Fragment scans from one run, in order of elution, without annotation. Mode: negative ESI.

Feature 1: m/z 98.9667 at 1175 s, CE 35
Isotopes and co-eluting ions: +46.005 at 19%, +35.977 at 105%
peakList:
  55.136: 23
  56.117: 21
  59.013: 61
  60.993: 100
  95.486: 20
  97.329: 22

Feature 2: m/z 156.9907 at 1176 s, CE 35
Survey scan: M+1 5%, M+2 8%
peakList:
  59.014: 100

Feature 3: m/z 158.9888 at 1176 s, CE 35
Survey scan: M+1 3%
peakList:
  59.014: 100
  61.018: 6

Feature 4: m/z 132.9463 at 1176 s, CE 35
peakList:
  51.287: 16
  55.757: 18
  59.014: 100
  60.653: 16
  64.859: 13
  70.906: 15
  75.686: 13
  79.693: 15
  81.443: 17
  103.432: 15

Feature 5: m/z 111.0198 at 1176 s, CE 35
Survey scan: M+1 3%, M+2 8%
peakList:
  60.690: 52
  80.486: 53
  80.645: 47
  98.858: 54
  111.020: 100

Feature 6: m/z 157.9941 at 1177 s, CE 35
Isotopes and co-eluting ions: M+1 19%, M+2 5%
peakList:
  59.014: 100
  60.017: 27

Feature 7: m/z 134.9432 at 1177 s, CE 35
peakList:
  52.048: 36
  59.013: 73
  91.934: 52
  93.975: 31
  99.925: 100
  107.035: 37
  107.955: 36

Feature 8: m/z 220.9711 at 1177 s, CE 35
peakList:
  59.013: 100
  109.014: 45
  149.978: 51
  149.985: 54
  149.991: 56
  150.004: 54
  166.983: 71

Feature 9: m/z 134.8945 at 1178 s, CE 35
peakList:
  59.013: 21
  97.032: 15
  99.925: 25
  107.036: 20
  121.953: 16
  134.894: 100

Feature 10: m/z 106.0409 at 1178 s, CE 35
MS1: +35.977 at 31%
peakList:
  59.014: 100
  60.017: 14
  65.014: 24
  72.967: 10
  76.911: 10
  89.923: 8
  94.931: 9

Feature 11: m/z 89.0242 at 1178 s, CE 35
peakList:
  50.209: 61
  61.017: 56
  62.752: 63
  78.109: 67
  89.024: 100

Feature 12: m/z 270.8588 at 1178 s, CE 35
peakList:
  59.013: 100
  101.020: 62
  112.854: 57
  114.007: 63
  135.042: 70
  221.857: 71

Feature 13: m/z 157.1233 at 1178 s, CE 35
peakList:
  59.014: 100

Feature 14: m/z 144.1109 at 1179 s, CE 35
peakList:
  61.988: 86
  72.830: 53
  82.229: 57
  87.047: 48
  110.773: 45
  131.206: 52
  144.111: 100

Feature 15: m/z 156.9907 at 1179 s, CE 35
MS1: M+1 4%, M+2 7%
peakList:
  59.014: 100

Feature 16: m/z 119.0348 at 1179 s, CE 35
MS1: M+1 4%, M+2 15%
peakList:
  59.014: 100

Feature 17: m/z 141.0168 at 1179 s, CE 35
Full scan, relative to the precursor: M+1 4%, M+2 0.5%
peakList:
  59.014: 100

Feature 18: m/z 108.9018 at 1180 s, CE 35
peakList:
  51.954: 65
  52.475: 72
  67.030: 100
  73.626: 73
  84.372: 76

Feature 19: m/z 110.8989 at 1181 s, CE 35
peakList:
  52.903: 100
  57.186: 85
  63.955: 98
  65.794: 87
  73.535: 85

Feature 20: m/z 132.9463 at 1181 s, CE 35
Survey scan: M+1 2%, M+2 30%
peakList:
  59.014: 100
  62.815: 14
  63.057: 13
  69.194: 13
  69.687: 13
  73.500: 13
  80.633: 12
  85.478: 13

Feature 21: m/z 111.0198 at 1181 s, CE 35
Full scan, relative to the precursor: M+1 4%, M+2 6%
peakList:
  50.744: 39
  55.310: 35
  57.977: 45
  61.430: 36
  62.592: 38
  62.699: 41
  69.270: 41
  69.283: 41
  72.753: 44
  78.777: 46
  106.379: 40
  111.020: 100

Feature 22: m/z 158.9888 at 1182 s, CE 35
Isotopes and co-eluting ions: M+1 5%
peakList:
  59.014: 100
  60.017: 4
  60.993: 4
  61.018: 4

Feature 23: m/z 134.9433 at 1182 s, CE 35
peakList:
  59.013: 84
  89.084: 32
  99.014: 35
  99.925: 100

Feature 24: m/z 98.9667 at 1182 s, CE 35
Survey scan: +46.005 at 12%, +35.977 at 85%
peakList:
  56.287: 25
  57.410: 23
  59.013: 44
  60.993: 100
  65.125: 24
  74.324: 25

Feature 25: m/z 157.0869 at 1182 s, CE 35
peakList:
  59.014: 100

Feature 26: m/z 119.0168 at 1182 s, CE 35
peakList:
  59.014: 100

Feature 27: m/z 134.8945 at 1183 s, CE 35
peakList:
  59.013: 23
  67.986: 13
  70.881: 14
  79.894: 14
  99.925: 40
  104.848: 15
  107.036: 16
  134.894: 100

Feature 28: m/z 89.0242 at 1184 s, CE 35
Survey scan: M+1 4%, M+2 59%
peakList:
  56.893: 72
  59.157: 74
  64.584: 75
  65.327: 100
  66.555: 84
  76.448: 77

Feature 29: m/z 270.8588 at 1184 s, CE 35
peakList:
  59.013: 100
  66.057: 63
  133.910: 69
  251.296: 60

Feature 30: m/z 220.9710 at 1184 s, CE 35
peakList:
  59.013: 91
  66.380: 47
  72.285: 45
  80.453: 48
  81.734: 51
  96.544: 63
  136.238: 50
  166.983: 100
  167.776: 49
  181.631: 49
  182.382: 49
  182.550: 52

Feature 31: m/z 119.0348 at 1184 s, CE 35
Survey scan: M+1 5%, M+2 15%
peakList:
  59.014: 100

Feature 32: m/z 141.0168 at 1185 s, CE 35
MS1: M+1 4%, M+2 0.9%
peakList:
  59.014: 100

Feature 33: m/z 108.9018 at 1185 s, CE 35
peakList:
  55.741: 84
  70.910: 78
  76.449: 92
  82.488: 100
  82.865: 95
  84.874: 89
  88.434: 95
  100.766: 90

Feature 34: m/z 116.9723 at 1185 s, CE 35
peakList:
  59.013: 77
  70.102: 26
  75.008: 31
  99.925: 100

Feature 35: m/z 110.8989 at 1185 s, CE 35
peakList:
  50.441: 79
  51.377: 81
  66.346: 94
  67.630: 100
  74.393: 83
  74.505: 96
  90.486: 85

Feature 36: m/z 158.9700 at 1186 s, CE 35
peakList:
  59.014: 100
  60.017: 3
  60.993: 3
  61.018: 5

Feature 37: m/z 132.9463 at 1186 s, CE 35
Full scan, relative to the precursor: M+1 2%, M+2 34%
peakList:
  59.014: 100
  66.086: 18
  69.036: 17
  115.003: 19

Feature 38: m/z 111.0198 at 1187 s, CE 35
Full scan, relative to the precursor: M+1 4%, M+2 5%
peakList:
  73.416: 33
  81.933: 39
  84.647: 40
  90.457: 37
  97.346: 37
  102.517: 44
  111.019: 100

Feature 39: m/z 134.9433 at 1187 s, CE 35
peakList:
  59.013: 86
  84.099: 48
  99.925: 100
  111.056: 46

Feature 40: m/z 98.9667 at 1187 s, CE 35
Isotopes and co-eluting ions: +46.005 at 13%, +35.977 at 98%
peakList:
  53.225: 37
  59.013: 67
  60.993: 100
  70.287: 32
  75.988: 34
  78.565: 35

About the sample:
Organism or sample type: Vibrio cholerae
Instrument: Thermo Fusion Orbitrap
Sample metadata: method: hilic neg; material: bacterial cells; strain: N16961 background; factor: mutanat; sample source: Bacterial origin
Project: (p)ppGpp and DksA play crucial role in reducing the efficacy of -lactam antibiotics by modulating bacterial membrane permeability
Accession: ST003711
